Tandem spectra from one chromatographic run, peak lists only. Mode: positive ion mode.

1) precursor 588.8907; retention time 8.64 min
pk 87.0452 30, pk 89.0612 57, pk 117.0898 48, pk 123.1137 43, pk 171.1361 39, pk 199.1685 41, pk 227.1999 999, pk 228.1540 36,
pk 228.2025 92, pk 255.2334 126, pk 283.2643 40, pk 309.2227 39, pk 309.2697 39, pk 310.3106 46, pk 311.2978 90, pk 339.3303 137,
pk 345.1914 35, pk 345.3470 41, pk 346.3452 34, pk 466.4064 41, pk 558.0091 54, pk 585.4295 74, pk 585.9141 154, pk 586.0483 57,
pk 586.4090 163, pk 586.9208 75, pk 588.8829 397

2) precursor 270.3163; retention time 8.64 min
pk 83.1121 39, pk 85.1025 39, pk 173.0947 47, pk 270.3176 999

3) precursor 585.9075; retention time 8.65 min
pk 89.0617 51, pk 133.0872 41, pk 137.1334 38, pk 175.1329 40, pk 183.1718 46, pk 199.1684 80, pk 227.2010 999, pk 228.2052 131,
pk 228.8531 32, pk 255.2326 55, pk 279.6888 33, pk 283.2625 32, pk 345.3498 32, pk 405.3768 53, pk 465.3967 54, pk 525.4014 35,
pk 583.4315 39, pk 583.9246 51, pk 585.9086 168

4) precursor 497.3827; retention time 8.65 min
pk 93.0722 27, pk 98.9860 49, pk 109.1043 40, pk 111.1143 44, pk 117.0899 25, pk 123.1163 24, pk 125.1350 59, pk 139.1447 26,
pk 141.1663 26, pk 164.1487 31, pk 171.1407 26, pk 187.0445 24, pk 238.2762 26, pk 247.1435 27, pk 263.2710 36, pk 311.2979 38,
pk 312.2961 42, pk 356.3395 27, pk 444.1116 32, pk 467.1505 23, pk 471.8566 26, pk 493.5584 24, pk 494.4727 33, pk 494.5646 686,
pk 495.3637 36, pk 495.4468 33, pk 495.5700 331, pk 497.3827 999

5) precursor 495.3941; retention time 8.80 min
pk 98.9850 999, pk 157.0303 37, pk 169.0981 45, pk 171.1471 62, pk 226.1398 32, pk 227.2006 45, pk 232.0853 38, pk 239.1489 33,
pk 255.2279 32, pk 267.1747 162, pk 268.1617 89, pk 428.7383 45, pk 435.3614 235, pk 436.3601 96, pk 457.3473 92, pk 465.3766 31

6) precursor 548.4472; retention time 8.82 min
pk 127.1483 47, pk 165.1122 45, pk 165.1721 58, pk 171.1398 683, pk 174.0934 58, pk 199.1697 999, pk 200.1719 183, pk 213.1472 59,
pk 227.2010 914, pk 227.8324 49, pk 228.2011 101, pk 233.1799 37, pk 255.2327 493, pk 256.2320 133, pk 280.2874 37, pk 299.2823 68,
pk 307.2602 51, pk 311.2857 152, pk 321.2147 31, pk 331.2464 42, pk 351.2844 51, pk 377.3014 52, pk 380.2558 40, pk 389.7069 44,
pk 489.4006 51, pk 489.5813 59, pk 490.3967 58, pk 502.8114 68, pk 503.4282 49, pk 503.8065 45, pk 531.4220 85, pk 532.4294 40,
pk 545.3340 65, pk 545.4422 45, pk 546.0820 40

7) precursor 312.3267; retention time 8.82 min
pk 95.0872 54, pk 251.1938 81, pk 266.2831 63, pk 269.1383 41, pk 270.2779 129, pk 271.2777 45, pk 294.3162 50, pk 310.3148 65,
pk 312.3279 999

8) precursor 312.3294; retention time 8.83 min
pk 109.1007 40, pk 188.8910 53, pk 270.2792 102, pk 292.8848 35, pk 310.3170 167, pk 312.3263 999

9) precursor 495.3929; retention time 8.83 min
pk 80.9731 39, pk 85.0995 36, pk 86.1034 33, pk 98.9836 999, pk 116.9942 137, pk 155.0074 38, pk 175.1219 53, pk 192.0119 49,
pk 242.1938 35, pk 242.2852 56, pk 267.1688 292, pk 311.2913 34, pk 327.3042 43, pk 433.2753 45, pk 435.3583 248, pk 436.3721 34,
pk 453.3418 36, pk 457.1623 32, pk 488.8808 30, pk 493.4232 30

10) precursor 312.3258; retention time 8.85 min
pk 109.1030 88, pk 150.0975 45, pk 212.2004 60, pk 218.0219 70, pk 257.1968 60, pk 266.2822 40, pk 270.3308 60, pk 295.3227 70,
pk 310.3130 60, pk 312.3291 999

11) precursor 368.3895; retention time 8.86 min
pk 117.0906 74, pk 147.1191 44, pk 191.0982 56, pk 200.1969 170, pk 207.1775 69, pk 303.0246 49, pk 311.2651 56, pk 324.3168 69,
pk 334.0938 98, pk 338.2722 128, pk 368.3918 999

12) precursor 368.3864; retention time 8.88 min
pk 85.1003 75, pk 133.1041 54, pk 144.1391 72, pk 198.1451 83, pk 257.2311 113, pk 285.2981 69, pk 366.3986 78, pk 368.3918 999

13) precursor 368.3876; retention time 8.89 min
pk 162.0983 54, pk 197.8718 96, pk 256.2616 76, pk 324.3254 65, pk 355.0701 62, pk 366.7227 57, pk 368.3930 999

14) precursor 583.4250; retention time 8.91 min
pk 89.0618 362, pk 99.0456 247, pk 111.1167 352, pk 177.1136 323, pk 177.1629 342, pk 191.1794 304, pk 198.8308 285, pk 199.1688 266,
pk 219.1703 276, pk 255.2307 504, pk 261.1325 181, pk 280.2688 381, pk 281.2581 333, pk 282.2823 304, pk 283.2682 523, pk 312.3029 190,
pk 326.2688 200, pk 329.9607 285, pk 345.3637 295, pk 353.0846 200, pk 355.1931 190, pk 371.2396 304, pk 387.3135 266, pk 403.3729 466,
pk 411.4821 266, pk 424.3085 228, pk 433.9817 238, pk 437.2307 247, pk 492.4213 200, pk 547.7745 209, pk 558.0196 276, pk 563.4041 200,
pk 563.5107 323, pk 567.3915 257, pk 581.4486 999, pk 581.5143 238

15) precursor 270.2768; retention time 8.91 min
pk 85.1046 294, pk 95.0862 139, pk 242.2463 208, pk 270.2797 999

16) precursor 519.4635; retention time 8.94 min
pk 87.0436 535, pk 89.0626 339, pk 98.9677 482, pk 115.0777 392, pk 117.0913 464, pk 168.0574 428, pk 171.1364 375, pk 227.2018 375,
pk 250.2612 392, pk 253.0446 321, pk 309.0894 500, pk 339.3286 999, pk 353.3364 482, pk 367.3575 375, pk 402.3857 589, pk 406.1885 410,
pk 447.4109 624, pk 461.3535 678, pk 473.4759 285, pk 499.4445 553, pk 514.9632 571, pk 515.1233 392, pk 516.3167 464, pk 516.4741 910,
pk 517.3270 339, pk 517.4971 428

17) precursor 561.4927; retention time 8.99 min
pk 101.0598 34, pk 109.0987 35, pk 124.0404 44, pk 124.0895 41, pk 137.1363 37, pk 145.1179 42, pk 148.1084 32, pk 149.1057 85,
pk 167.1062 39, pk 223.2122 36, pk 279.2321 172, pk 281.2943 78, pk 282.2799 999, pk 284.2654 61, pk 299.3066 274, pk 309.3251 204,
pk 310.2742 34, pk 310.3102 682, pk 311.3112 138, pk 327.3387 113, pk 327.3711 44, pk 364.0232 44, pk 365.3539 34, pk 411.1971 40,
pk 543.4173 35, pk 559.3958 76

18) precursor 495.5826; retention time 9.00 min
pk 98.9842 999, pk 113.1334 65, pk 116.9939 125, pk 117.0902 80, pk 169.1221 65, pk 193.1943 68, pk 242.2856 74, pk 267.1661 233,
pk 269.2948 91, pk 307.0990 57, pk 311.2685 60, pk 330.0745 68, pk 373.4151 102, pk 404.3897 102, pk 435.3546 185, pk 436.3617 46,
pk 457.3433 97, pk 458.3346 88, pk 493.2197 128

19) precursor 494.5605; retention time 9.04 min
pk 98.9838 761, pk 99.0812 32, pk 120.9633 40, pk 133.0809 39, pk 143.9068 33, pk 147.1172 24, pk 171.1398 66, pk 227.1994 35,
pk 256.2458 59, pk 267.1770 115, pk 298.2724 37, pk 435.3667 187, pk 436.3632 83, pk 443.4627 25, pk 453.3429 39, pk 462.3344 27,
pk 475.4277 27, pk 475.4575 31, pk 480.4337 32, pk 494.5675 999

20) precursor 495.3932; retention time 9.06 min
pk 80.9754 35, pk 87.0421 32, pk 98.9843 999, pk 100.9833 51, pk 109.1026 44, pk 111.0473 36, pk 177.1103 81, pk 201.1666 41,
pk 203.1300 52, pk 211.0282 70, pk 213.1511 46, pk 267.1494 50, pk 267.1745 327, pk 267.2737 49, pk 268.2630 32, pk 270.2467 42,
pk 279.1826 50, pk 435.3526 166, pk 457.3313 31, pk 466.3748 41, pk 478.4669 36, pk 493.5553 84

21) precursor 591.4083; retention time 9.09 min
pk 89.0603 84, pk 108.0850 94, pk 117.0932 97, pk 133.0852 81, pk 134.0872 100, pk 171.1502 94, pk 175.1300 87, pk 185.1597 84,
pk 199.1292 103, pk 213.2052 81, pk 227.2007 999, pk 228.2059 190, pk 233.1769 84, pk 243.1971 147, pk 251.0566 91, pk 255.2323 356,
pk 256.2333 306, pk 262.1966 84, pk 270.2603 94, pk 295.2227 115, pk 309.3341 91, pk 310.3086 281, pk 311.2909 228, pk 312.2924 84,
pk 315.2190 81, pk 315.7165 122, pk 349.2563 97, pk 416.2270 81, pk 471.3101 112, pk 475.2755 103, pk 476.3085 115, pk 567.0627 103,
pk 588.5662 175, pk 589.3496 140, pk 589.4379 144, pk 591.4122 84

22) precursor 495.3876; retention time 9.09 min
pk 85.0872 36, pk 98.9841 999, pk 116.9946 86, pk 267.1690 190, pk 268.1729 41, pk 302.2872 35, pk 328.0265 32, pk 331.0275 38,
pk 434.4375 33, pk 435.3554 171, pk 493.3852 42

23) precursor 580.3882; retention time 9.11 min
pk 99.1203 72, pk 117.0920 135, pk 131.0347 60, pk 173.1554 62, pk 183.1775 74, pk 186.1255 72, pk 211.2107 77, pk 227.2015 304,
pk 228.2116 77, pk 235.2402 60, pk 255.1542 70, pk 255.2310 197, pk 269.2116 52, pk 273.1875 58, pk 283.2810 99, pk 291.2182 52,
pk 295.2271 124, pk 308.3032 56, pk 310.3020 52, pk 440.2019 54, pk 478.3125 70, pk 551.3002 58, pk 562.3061 54, pk 569.9108 114,
pk 574.4182 68, pk 577.4992 66, pk 577.9216 157, pk 578.4001 114, pk 580.3818 999

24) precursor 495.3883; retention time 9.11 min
pk 98.8584 37, pk 98.9846 999, pk 99.9893 43, pk 133.0909 31, pk 171.1367 43, pk 197.1306 31, pk 225.0636 34, pk 229.0509 31,
pk 255.2310 44, pk 267.1731 363, pk 283.1753 36, pk 331.3238 31, pk 389.1327 37, pk 435.3640 263, pk 436.3640 186, pk 437.3814 30,
pk 476.4491 30, pk 492.5312 31

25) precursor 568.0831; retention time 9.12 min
pk 117.0910 194, pk 147.1130 37, pk 163.8463 30, pk 175.1339 113, pk 204.1551 81, pk 227.2027 157, pk 233.1767 95, pk 234.0928 44,
pk 256.2298 33, pk 281.3002 208, pk 282.2802 999, pk 283.2805 138, pk 284.2906 37, pk 299.3095 170, pk 300.3086 56, pk 309.3261 209,
pk 310.3112 990, pk 311.3152 242, pk 327.3386 341, pk 328.3448 43, pk 549.5795 31, pk 565.3498 46, pk 565.4849 46, pk 565.5692 967,
pk 566.4185 43, pk 566.4865 33, pk 566.5695 582

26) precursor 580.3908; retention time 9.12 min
pk 101.0609 44, pk 117.0910 106, pk 139.1511 35, pk 168.1287 37, pk 172.0696 37, pk 173.1521 46, pk 176.1586 36, pk 186.1229 34,
pk 199.1745 72, pk 227.2016 174, pk 228.2023 86, pk 236.1500 36, pk 244.1801 70, pk 255.2289 243, pk 262.9348 34, pk 277.2255 143,
pk 283.1705 50, pk 296.2569 41, pk 302.2110 37, pk 313.2891 62, pk 315.1813 42, pk 323.2170 45, pk 324.2907 35, pk 461.4555 47,
pk 528.6472 38, pk 530.4968 34, pk 562.5129 34, pk 577.9019 64, pk 577.9612 36, pk 578.2364 43, pk 578.4134 174, pk 578.4985 74,
pk 580.3888 999

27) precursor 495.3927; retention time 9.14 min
pk 98.9846 999, pk 116.9930 35, pk 267.1729 259, pk 268.1756 33, pk 435.3613 198, pk 437.3683 49

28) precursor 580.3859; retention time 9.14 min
pk 81.0309 56, pk 102.0679 69, pk 133.0866 132, pk 137.0977 56, pk 175.1316 99, pk 193.2016 69, pk 211.0701 61, pk 214.1421 54,
pk 227.2001 509, pk 228.2029 91, pk 233.1448 61, pk 245.2785 60, pk 255.2345 207, pk 256.2359 50, pk 259.2037 52, pk 271.1829 67,
pk 273.1832 78, pk 280.2636 80, pk 283.2615 147, pk 295.2257 52, pk 324.3000 54, pk 325.8904 54, pk 397.3614 63, pk 399.2497 54,
pk 490.2782 91, pk 520.4714 84, pk 562.5278 78, pk 577.4468 75, pk 577.6107 56, pk 577.9257 151, pk 578.4086 140, pk 578.5092 125,
pk 580.3872 999

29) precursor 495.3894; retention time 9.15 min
pk 98.9844 999, pk 116.9963 69, pk 267.1711 210, pk 435.3625 382, pk 436.3368 36, pk 436.3660 63

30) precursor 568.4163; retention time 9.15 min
pk 99.0821 56, pk 101.0996 30, pk 108.0892 34, pk 117.0927 150, pk 146.1135 46, pk 175.1340 169, pk 199.1763 38, pk 227.2028 110,
pk 233.1773 85, pk 255.2397 80, pk 281.2948 211, pk 282.2787 959, pk 283.2816 334, pk 299.3027 243, pk 300.3114 89, pk 309.3265 190,
pk 310.3105 999, pk 311.3139 328, pk 312.2871 41, pk 312.3159 38, pk 327.3356 203, pk 435.3679 43, pk 553.3914 68, pk 565.3616 30,
pk 565.4380 40, pk 565.5684 870, pk 566.5718 414

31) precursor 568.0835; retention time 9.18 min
pk 99.0826 39, pk 101.0959 92, pk 117.0908 91, pk 132.0979 55, pk 137.1084 32, pk 146.1066 47, pk 171.1433 43, pk 175.1345 368,
pk 176.1298 42, pk 195.1436 40, pk 214.1578 50, pk 227.1974 55, pk 233.1714 152, pk 245.2952 35, pk 250.2537 33, pk 255.2161 40,
pk 281.2436 38, pk 281.2968 85, pk 282.2797 926, pk 283.2839 131, pk 284.2666 33, pk 286.2021 33, pk 292.2199 51, pk 299.3051 333,
pk 300.3034 73, pk 309.2025 40, pk 309.3246 106, pk 310.2764 59, pk 310.3122 873, pk 311.3142 336, pk 312.3099 97, pk 327.3387 298,
pk 328.3396 55, pk 565.3741 43, pk 565.5669 999, pk 566.5743 350

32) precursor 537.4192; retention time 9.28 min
pk 89.0626 160, pk 101.0693 173, pk 102.0763 79, pk 117.0892 70, pk 157.0688 64, pk 170.1540 64, pk 177.0889 58, pk 207.1894 61,
pk 215.1755 88, pk 255.2310 109, pk 275.1118 73, pk 282.2245 106, pk 282.2823 917, pk 283.2787 166, pk 291.2193 85, pk 298.2415 79,
pk 300.2914 76, pk 301.3063 67, pk 436.3684 64, pk 450.2173 106, pk 494.3695 91, pk 530.3811 61, pk 535.4695 70, pk 537.4120 999

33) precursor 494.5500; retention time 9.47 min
pk 98.9846 999, pk 116.9941 55, pk 209.2218 30, pk 255.2330 118, pk 267.1723 173, pk 435.2692 41, pk 435.3610 287, pk 436.2776 40,
pk 436.3564 107, pk 492.5458 30

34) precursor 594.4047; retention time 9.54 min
pk 99.0798 99, pk 117.0919 60, pk 133.0876 60, pk 186.1195 60, pk 223.0607 90, pk 227.1990 174, pk 228.2078 62, pk 233.1748 103,
pk 236.9276 69, pk 255.2333 204, pk 256.2411 66, pk 261.1863 62, pk 269.2363 64, pk 283.2702 133, pk 284.2653 69, pk 291.1743 77,
pk 309.3340 73, pk 310.3094 88, pk 311.2946 96, pk 312.1311 60, pk 313.2642 56, pk 329.2084 60, pk 356.2936 75, pk 433.3047 73,
pk 443.2812 56, pk 471.2974 54, pk 479.4173 62, pk 533.3582 56, pk 545.0657 84, pk 557.3420 69, pk 573.4117 54, pk 577.5950 60,
pk 591.5827 71, pk 591.9327 350, pk 592.4100 139, pk 594.3980 999

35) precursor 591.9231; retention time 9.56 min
pk 87.0490 307, pk 98.9851 274, pk 133.1017 318, pk 169.1910 220, pk 178.1635 373, pk 227.2054 845, pk 228.1954 263, pk 255.2180 209,
pk 255.2423 230, pk 279.2560 384, pk 283.2659 680, pk 284.3003 395, pk 310.3101 999, pk 311.3127 351, pk 312.2951 252, pk 328.3119 307,
pk 331.1826 318, pk 348.7338 252, pk 386.1185 318, pk 419.4302 307, pk 428.7525 209, pk 429.3662 230, pk 435.3477 263, pk 464.5258 252,
pk 484.4303 241, pk 531.4396 318, pk 535.2216 296, pk 573.4257 285, pk 577.6511 351, pk 588.4166 505, pk 589.3709 867, pk 589.4555 241,
pk 591.9146 252

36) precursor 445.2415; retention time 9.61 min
pk 139.0779 125, pk 169.1352 84, pk 177.1210 137, pk 240.1663 109, pk 300.1002 72, pk 341.1942 103, pk 399.2385 75, pk 402.2491 50,
pk 406.3655 90, pk 442.4194 50, pk 443.3440 252, pk 443.4026 59, pk 445.2396 999

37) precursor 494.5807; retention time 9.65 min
pk 80.9737 43, pk 87.0424 47, pk 98.9839 999, pk 116.9965 201, pk 139.1478 79, pk 195.2157 50, pk 267.1340 38, pk 267.1691 237,
pk 317.7956 52, pk 335.2095 43, pk 435.3536 257, pk 436.3649 106, pk 451.4232 83, pk 453.3041 63, pk 457.3200 36, pk 471.9624 43,
pk 472.7970 61, pk 477.3795 36, pk 480.7873 54, pk 491.4790 61

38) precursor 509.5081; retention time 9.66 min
pk 93.0474 129, pk 133.0841 78, pk 157.1228 55, pk 168.1620 110, pk 183.2134 110, pk 209.1875 97, pk 226.2182 68, pk 228.2001 71,
pk 253.2699 120, pk 254.2466 268, pk 272.2749 58, pk 281.2954 233, pk 282.2817 278, pk 283.2880 78, pk 299.3113 81, pk 311.3144 68,
pk 447.4778 123, pk 492.4775 65, pk 492.5540 78, pk 493.3758 87, pk 506.3465 87, pk 507.2415 55, pk 507.2660 78, pk 509.5056 999

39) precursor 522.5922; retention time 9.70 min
pk 89.0604 48, pk 98.9840 50, pk 129.0764 64, pk 256.2594 48, pk 299.0654 61, pk 310.3685 45, pk 333.2672 39, pk 479.3213 59,
pk 495.2427 43, pk 504.3091 36, pk 508.4253 28, pk 517.5782 68, pk 522.5996 999

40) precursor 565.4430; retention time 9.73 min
pk 89.0618 81, pk 130.0703 60, pk 137.0961 60, pk 256.2431 47, pk 267.2828 47, pk 282.2796 378, pk 283.2491 55, pk 283.2753 63,
pk 284.3003 47, pk 298.2743 125, pk 309.3292 57, pk 310.3108 266, pk 311.3064 68, pk 327.3369 73, pk 395.3914 65, pk 516.3273 47,
pk 526.5074 60, pk 546.5181 50, pk 549.5621 63, pk 551.4492 42, pk 562.3159 130, pk 562.3715 63, pk 563.3366 52, pk 563.3755 156,
pk 565.4497 999

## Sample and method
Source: Homo sapiens
Mass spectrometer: maXis
Study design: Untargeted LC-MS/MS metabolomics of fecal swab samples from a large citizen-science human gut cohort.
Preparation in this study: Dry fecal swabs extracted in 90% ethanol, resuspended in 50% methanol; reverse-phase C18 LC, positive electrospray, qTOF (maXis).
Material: feces
Extract: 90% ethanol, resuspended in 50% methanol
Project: AmericanGut3K dataset
Tags: Fecal
